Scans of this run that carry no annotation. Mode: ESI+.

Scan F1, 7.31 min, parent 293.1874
peak_mz    rel. int.
141.0755   21
151.1119   24
157.0481   18
161.0546   19
161.1328   19
189.1679   23
199.0273   17
204.1588   18
225.1293   20
235.2012   38
237.1639   23
243.1437   20
249.1791   24
262.1764   22
274.1594   17
283.1693   19
290.1840   32
293.1863   100

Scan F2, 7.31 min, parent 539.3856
peak_mz    rel. int.
269.1875   35
270.1895   9
271.2057   34
272.2207   8
275.1808   9
280.1664   9
281.1895   41
282.1865   16
293.1891   100
294.1900   41
295.1984   10
299.1985   12
304.7033   11
310.9993   8
311.1970   24
312.1939   16
389.2777   8
421.2951   8

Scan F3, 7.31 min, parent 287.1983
peak_mz    rel. int.
107.0834   21
169.1000   19
177.1297   20
181.0860   29
184.1244   23
198.1244   21
211.9641   20
216.0561   21
225.1442   27
229.1928   28
239.1458   21
247.2078   100
248.2086   23
253.1932   21
269.1889   43
275.6922   19
276.1842   22
287.1999   30

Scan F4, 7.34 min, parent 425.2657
peak_mz    rel. int.
157.0824   28
178.9680   31
229.1440   28
248.9813   28
254.1873   26
258.1519   31
269.1917   31
272.1812   34
275.2961   26
280.1630   48
290.6988   36
304.1378   29
315.1923   31
327.1593   28
383.7766   28
403.8074   26
411.2722   27
425.2655   100

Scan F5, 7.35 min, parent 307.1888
peak_mz    rel. int.
162.1488   20
194.1105   19
201.1616   36
205.1940   19
221.0700   21
225.1202   19
229.1985   41
240.1459   18
247.2059   53
249.1507   18
253.1741   21
268.1671   21
284.8040   18
285.1862   25
293.1999   21
294.6952   19
295.7135   20
307.1866   100

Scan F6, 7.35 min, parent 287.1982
peak_mz    rel. int.
125.0949   26
187.1444   20
188.1411   19
193.0788   18
201.1137   20
226.1534   18
229.2012   20
247.2069   88
248.2114   29
255.1967   24
266.9230   20
267.1862   20
268.1587   20
269.1865   100
270.1865   19
271.2037   38
271.2407   19
287.1978   93

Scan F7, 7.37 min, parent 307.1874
peak_mz    rel. int.
163.1047   21
169.0457   18
200.1114   21
229.1931   26
230.1986   21
247.2043   74
254.8630   19
259.1656   20
266.1799   18
267.1830   17
275.1972   26
283.0288   19
285.2050   20
287.6934   18
290.1670   17
294.1768   23
295.7098   18
307.1859   100

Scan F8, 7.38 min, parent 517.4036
peak_mz    rel. int.
147.1153   7
175.1126   7
189.1264   100
190.1282   9
203.1420   23
247.2083   6
249.1441   9
254.2161   6
257.1893   13
259.2065   31
260.2096   20
269.1870   60
270.1878   11
271.2049   27
277.2109   7
281.1883   13
287.2007   18
333.1741   6

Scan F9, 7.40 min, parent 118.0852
peak_mz    rel. int.
91.0508    15
99.9464    29
118.0844   100

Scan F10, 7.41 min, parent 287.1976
peak_mz    rel. int.
149.1306   7
169.8659   6
177.1322   5
180.1507   5
195.1422   5
197.1329   6
230.8685   5
231.1707   8
235.1626   6
237.1913   5
245.0724   5
246.1838   7
247.2074   18
254.1841   9
269.1899   6
270.1943   5
271.1718   7
287.1984   100

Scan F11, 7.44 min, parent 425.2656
peak_mz    rel. int.
109.1005   31
135.0950   28
161.0619   45
193.1559   26
207.0061   27
226.1113   39
226.9551   28
231.0979   37
251.0935   35
285.2031   38
308.0399   24
313.1763   28
319.6832   29
322.8081   29
358.1215   34
395.0659   31
403.1440   27
425.2666   100

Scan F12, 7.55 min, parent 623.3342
peak_mz    rel. int.
151.0352   9
266.9881   8
282.3135   8
288.1792   8
303.9923   8
309.1265   7
313.1755   32
314.1821   9
319.1649   8
321.0073   7
333.1456   100
333.1975   9
334.1522   18
334.8380   8
336.1416   8
344.2340   9
362.7266   8
568.1901   7

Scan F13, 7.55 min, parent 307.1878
peak_mz    rel. int.
80.9465    28
136.0374   35
161.0607   35
163.1097   26
170.9950   23
179.0703   25
181.1636   24
216.1203   37
229.1988   23
247.2079   43
250.1497   23
275.7185   34
284.1905   27
287.1912   33
289.2094   24
291.1499   24
305.2099   28
307.1870   100

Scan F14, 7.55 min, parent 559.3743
peak_mz    rel. int.
109.1028   30
201.0461   22
248.0412   22
267.1651   34
268.1718   23
269.1844   93
287.1989   29
293.1820   37
304.2488   24
311.2000   30
313.1796   100
331.2318   22
333.1401   60
377.1877   25
385.1326   23
415.1154   23
451.4785   27
488.9854   23

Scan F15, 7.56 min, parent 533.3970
peak_mz    rel. int.
89.0605    29
147.0549   19
189.1239   46
219.1676   19
229.1922   20
247.2434   23
269.1881   100
270.1912   34
271.1962   19
285.2102   23
287.1998   44
287.9734   20
289.2015   33
343.1357   21
377.0950   20
377.2726   20
513.2874   20
531.3798   28

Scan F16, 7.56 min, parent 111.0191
peak_mz    rel. int.
74.9070    8
87.0012    97
97.0108    64
97.8901    8
99.0085    100

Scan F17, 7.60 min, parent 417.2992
peak_mz    rel. int.
99.0777    14
107.1019   14
126.0573   19
128.0674   14
147.0839   24
147.1162   100
148.1199   25
157.1003   21
167.1053   44
167.1331   14
175.1508   14
199.1292   14
257.1818   14
261.2821   14
311.2022   31
312.2040   15
385.2681   54
386.2755   20

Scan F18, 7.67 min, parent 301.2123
peak_mz    rel. int.
126.9672   11
129.1653   11
161.1338   19
167.8610   13
171.1135   19
175.1069   11
189.1260   100
190.1275   40
193.1172   13
203.1485   12
213.1347   12
221.1533   11
225.1873   11
259.2037   23
280.1825   15
281.1851   16
289.2123   12
301.2130   38

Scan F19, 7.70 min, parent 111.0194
peak_mz    rel. int.
87.0010    82
88.0108    90
88.9984    14
92.9959    75
100.0078   100
100.0337   81
102.9598   59

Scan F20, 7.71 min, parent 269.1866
peak_mz    rel. int.
95.0469    32
104.0080   38
137.0988   39
157.0951   33
160.1246   34
161.0870   35
170.1067   31
177.1214   36
179.1428   41
183.1245   37
183.1729   32
191.1468   29
195.1141   40
209.1338   38
210.1499   32
225.1873   64
227.1767   59
269.1873   100

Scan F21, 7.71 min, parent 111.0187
peak_mz    rel. int.
87.0010    42
97.0067    55
98.0079    9
99.0112    100
99.9045    42
100.0138   50
106.0120   37

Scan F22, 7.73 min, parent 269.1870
peak_mz    rel. int.
85.0980    19
103.0184   25
137.1329   23
154.1367   25
157.0803   20
175.1507   21
177.0581   21
177.1216   23
192.8715   21
201.1305   23
211.9726   20
213.9396   19
227.1650   21
229.2229   26
239.2070   27
247.1665   22
253.2182   20
269.1870   100

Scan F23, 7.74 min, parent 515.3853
peak_mz    rel. int.
135.0443   33
156.1026   34
177.1216   30
203.1373   27
226.9702   27
257.1845   43
259.2072   40
267.1670   30
268.1748   40
269.1867   100
270.1860   31
281.1924   29
287.0595   28
288.2044   46
295.1525   33
299.0349   33
299.2481   36
493.8415   28

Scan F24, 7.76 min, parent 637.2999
peak_mz    rel. int.
243.1464   25
325.8155   33
335.1431   25
337.0253   60
370.1928   26
385.1320   26
393.0888   39
405.8430   25
433.0455   28
451.8792   26
469.1170   27
472.9494   24
513.0795   30
525.1830   54
581.2402   46
582.2401   61
635.0707   26
637.3069   100

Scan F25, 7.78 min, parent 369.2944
peak_mz    rel. int.
79.9105    7
117.0544   7
123.1125   7
125.0324   10
126.1308   14
146.1111   14
157.0836   26
170.9557   7
175.1610   7
189.1593   9
203.1755   9
214.1720   10
229.1978   10
309.2167   11
331.3035   10
344.0526   9
344.9345   12
369.2971   100

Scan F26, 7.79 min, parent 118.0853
peak_mz    rel. int.
79.1552    2
107.0338   24
118.0861   100

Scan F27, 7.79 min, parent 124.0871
peak_mz    rel. int.
88.4647    12
106.9413   35
108.5385   44
124.0853   100

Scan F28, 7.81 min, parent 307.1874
peak_mz    rel. int.
80.9445    28
109.0984   28
113.0985   36
148.0882   33
161.0542   28
175.0163   42
177.0870   40
185.1099   39
193.0850   41
229.1932   30
229.2459   31
239.2375   30
247.2050   70
256.8690   30
267.1694   36
269.1902   46
305.2477   35
307.1858   100

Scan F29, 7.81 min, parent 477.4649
peak_mz    rel. int.
117.0673   22
157.0851   22
161.1299   21
165.1622   32
169.7983   31
177.1637   28
182.9523   27
219.1730   22
229.1496   23
236.1694   23
239.2321   100
240.2369   45
249.1485   28
267.0947   24
294.9405   29
360.2765   24
409.3144   27
444.3166   25

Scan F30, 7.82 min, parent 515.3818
peak_mz    rel. int.
115.9451   16
157.0816   29
161.1097   20
177.1267   17
189.1243   41
201.8696   22
213.0707   16
242.2016   20
259.2042   29
263.1520   15
269.1862   100
269.2238   16
275.1933   17
281.1793   30
287.1960   33
323.1581   36
452.9572   17
458.1125   17

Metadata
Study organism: Homo sapiens
Mass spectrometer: maXis
This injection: material: personal beauty product; method: UPLC-Q-TOF maXis positive mode
Title: Personal Beauty products used during T0 and T7-T9
